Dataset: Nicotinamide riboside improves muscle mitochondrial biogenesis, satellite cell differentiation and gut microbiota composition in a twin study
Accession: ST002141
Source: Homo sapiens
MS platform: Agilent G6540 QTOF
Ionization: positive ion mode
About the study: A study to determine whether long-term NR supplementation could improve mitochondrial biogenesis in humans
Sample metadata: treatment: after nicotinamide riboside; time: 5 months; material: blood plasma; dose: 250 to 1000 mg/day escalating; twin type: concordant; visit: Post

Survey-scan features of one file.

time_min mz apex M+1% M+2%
5.07 408.368 1.4e3 - -
5.07 114.055 5.4e2 - -
5.07 644.494 4.3e2 - -
5.08 382.379 1.1e3 - -
5.08 223.154 8.7e2 - -
5.08 158.068 8.1e2 - -
5.08 378.325 5.0e2 - -
5.08 208.134 5.0e2 - -
5.09 338.342 2.2e3 - -
5.09 180.049 2.0e3 - -
5.09 103.955 1.3e3 - -
5.09 272.233 4.9e2 - -
5.09 196.025 3.8e2 - -
5.10 139.123 1.0e3 - -
5.10 142.097 9.3e2 - -
5.10 212.145 7.6e2 - -
5.10 924.010 4.9e2 - -
5.11 391.285 1.3e3 - -
5.11 141.066 8.2e2 - -
5.11 174.122 7.4e2 - -
5.11 109.075 4.9e2 - -
5.11 199.130 4.9e2 - -
5.11 384.344 4.5e2 - -
5.11 425.366 4.2e2 - -
5.11 311.314 4.1e2 - -
5.12 140.068 1.6e3 - -
5.12 298.025 1.2e3 - -
5.12 294.939 7.8e2 - -
5.12 658.509 6.3e2 - -
5.12 391.347 4.4e2 - -
5.13 430.162 1.7e3 32 -
5.14 103.039 1.3e3 - -
5.14 200.069 9.6e2 - -
5.14 60.080 9.1e2 - -
5.14 266.171 7.1e2 - -
5.14 362.924 6.2e2 - -
5.14 125.021 6.1e2 - -
5.14 363.999 5.7e2 - -
5.14 416.145 3.9e2 - -
5.15 154.027 1.5e3 - -
